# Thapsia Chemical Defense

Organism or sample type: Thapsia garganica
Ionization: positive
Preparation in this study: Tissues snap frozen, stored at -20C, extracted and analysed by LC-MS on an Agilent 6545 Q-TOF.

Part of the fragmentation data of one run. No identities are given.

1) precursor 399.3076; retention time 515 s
- Intense (over 30%): 311.1795; 360.3128; 399.3062
- Moderate (5 to 30%): 311.2098; 311.2698
- Faint (up to 5%): 311.2331

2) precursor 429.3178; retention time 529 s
- Intense (over 30%): 341.2267; 429.3137
- Moderate (5 to 30%): 52.9002

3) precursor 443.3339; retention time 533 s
- Intense (over 30%): 443.3383
- Moderate (5 to 30%): 191.9691; 240.2512; 275.1103
- Faint (up to 5%): 192.0024; 257.2973

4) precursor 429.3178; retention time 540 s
- Intense (over 30%): 429.3211
- Moderate (5 to 30%): 57.7321

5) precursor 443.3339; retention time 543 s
- Intense (over 30%): 443.3375
- Faint (up to 5%): 86.8772; 174.9740; 262.1301; 440.5384

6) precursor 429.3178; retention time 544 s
- Intense (over 30%): 429.3189
- Moderate (5 to 30%): 364.2654

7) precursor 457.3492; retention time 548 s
- Intense (over 30%): 457.3506
- Faint (up to 5%): 436.3532

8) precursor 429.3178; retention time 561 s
- Intense (over 30%): 429.3181
- Moderate (5 to 30%): 218.2903

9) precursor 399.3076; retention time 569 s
- Intense (over 30%): 55.0537; 211.8847
- Moderate (5 to 30%): 55.0786; 108.9094; 350.4236

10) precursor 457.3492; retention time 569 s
- Intense (over 30%): 457.3542
- Moderate (5 to 30%): 43.0162; 107.9652; 151.8610; 261.1339; 411.1533
- Faint (up to 5%): 304.0476; 305.0396

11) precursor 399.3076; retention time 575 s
- Intense (over 30%): 122.0966; 236.3924
- Moderate (5 to 30%): 84.5805; 122.1149; 165.5789; 210.7399; 381.6822

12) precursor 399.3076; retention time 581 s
- Intense (over 30%): 60.0436; 102.1260; 399.3076

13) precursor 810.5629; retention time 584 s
- Intense (over 30%): 60.0440; 102.0913
- Moderate (5 to 30%): 810.5652
- Faint (up to 5%): 102.1404

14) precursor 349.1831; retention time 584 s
- Intense (over 30%): 60.0439; 102.0911; 349.1843
- Faint (up to 5%): 60.0819; 102.1401

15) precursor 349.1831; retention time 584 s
- Intense (over 30%): 60.0440; 349.1837
- Moderate (5 to 30%): 102.0909
- Faint (up to 5%): 60.0820

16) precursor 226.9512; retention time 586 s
- Intense (over 30%): 46.9857; 83.3935; 90.6069
- Moderate (5 to 30%): 46.9985; 47.0173; 101.2650; 156.5564

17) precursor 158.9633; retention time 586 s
- Intense (over 30%): 90.9758
- Moderate (5 to 30%): 59.6929; 91.4580; 155.7315; 155.7529
- Faint (up to 5%): 48.9241; 66.3186; 91.0233
